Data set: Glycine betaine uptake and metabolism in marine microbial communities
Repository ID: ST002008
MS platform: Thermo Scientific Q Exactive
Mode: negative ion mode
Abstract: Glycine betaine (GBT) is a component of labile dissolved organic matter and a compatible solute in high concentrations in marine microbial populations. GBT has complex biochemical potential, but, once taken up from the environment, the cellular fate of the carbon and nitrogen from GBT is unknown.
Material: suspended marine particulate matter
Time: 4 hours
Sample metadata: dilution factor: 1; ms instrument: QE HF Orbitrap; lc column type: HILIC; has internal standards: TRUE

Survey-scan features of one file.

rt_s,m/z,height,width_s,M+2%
237,171.0668,5.6e5,9,-
237,145.0511,5.4e5,11,-
237,130.0401,4.8e5,5,-
237,131.0354,4.6e5,7,-
237,121.0509,4.4e5,10,-
237,133.0510,3.6e5,8,-
237,159.0669,3.5e5,9,-
237,186.0781,3.2e5,8,-
237,186.0064,2.7e5,23,-
237,147.0668,2.5e5,8,-
237,137.0347,2.0e5,46,-
238,61.0174,3.3e5,11,-
240,166.9567,1.1e5,14,-
241,162.9593,2.6e5,69,-
242,95.0240,1.2e5,7,-
243,311.1693,1.4e5,17,-
244,60.9566,3.8e5,55,-
244,110.0349,1.7e5,10,-
244,92.0495,1.2e5,6,-
245,246.9302,1.0e5,9,-
245,61.0025,3.1e5,7,-
247,141.0007,1.2e5,16,-
248,171.1021,1.2e5,7,-
249,61.0273,3.7e5,15,-
249,171.0668,3.3e5,4,-
249,130.0401,3.1e5,4,-
249,186.0780,2.3e5,7,-
250,129.0912,1.5e5,69,-
250,251.1139,1.1e5,11,-
251,92.0243,3.2e5,7,-
252,162.0666,1.4e5,5,-
252,96.9687,1.4e5,10,-
253,227.9517,1.7e5,17,-
254,61.0053,2.4e5,20,-
254,155.0184,1.1e5,8,-
255,114.9352,5.9e5,18,-
255,249.9703,2.5e5,49,-
256,228.9318,2.9e5,8,-
256,215.8375,1.4e5,10,-
259,145.0511,5.3e5,4,-
259,110.0349,1.9e5,13,-
259,227.2016,1.5e5,20,-
260,129.0548,1.1e5,9,-
260,138.0188,2.2e5,30,-
261,316.7394,1.7e5,15,-
264,115.0390,2.8e5,35,-
265,61.0171,4.4e5,7,-
265,227.9470,2.5e5,57,-
265,72.0080,1.3e5,16,-
266,161.9129,1.8e5,8,-
266,115.0026,9.0e4,6,-
267,114.9351,5.8e5,6,-
267,99.0189,3.1e5,8,-
267,137.9396,1.1e5,22,-
268,163.0617,3.1e5,4,-
268,148.0508,2.1e5,4,-
269,63.9913,1.8e5,8,-
269,61.9984,1.4e5,8,-
269,173.1177,8.3e4,11,-
270,105.0447,3.7e5,5,-
270,145.0511,3.6e5,7,-
270,157.0512,2.4e5,8,-
270,61.9912,2.1e5,25,-
270,100.0393,1.9e5,97,-
271,121.0509,3.8e5,8,-
271,87.0076,1.3e5,45,-
271,325.1845,1.1e5,39,-
272,92.0495,1.5e5,13,-
274,112.9845,1.3e5,8,-
275,336.3279,1.3e5,9,-
276,129.0550,1.1e5,8,-
279,114.9352,5.5e5,10,-
281,74.9927,1.6e5,23,-
282,65.0134,5.3e5,5,-
282,61.0059,2.3e5,7,-
282,72.0079,1.3e5,15,-
283,60.9669,4.6e5,9,-
283,61.0040,2.7e5,27,-
283,87.0076,1.2e5,6,-
283,95.9791,1.2e5,10,-
283,239.1130,6.9e4,8,-
284,60.9571,2.6e5,10,-
285,115.0754,4.2e5,190,-
285,61.0270,3.7e5,14,-
285,227.2016,1.3e5,9,-
286,60.9737,1.6e5,10,-
286,187.0619,1.5e5,9,-
286,154.0866,1.2e5,15,-
287,133.0510,6.6e5,4,-
287,121.0509,6.5e5,5,-
287,131.0353,6.4e5,4,-
287,157.0512,6.2e5,4,-
287,118.0400,5.9e5,4,-
287,186.0780,4.9e5,4,-
287,134.0351,4.8e5,8,-
287,148.0507,4.8e5,5,-
287,159.0669,4.5e5,4,-
287,123.0554,4.2e5,17,-
287,144.0559,3.3e5,6,-
287,147.0668,3.2e5,10,-
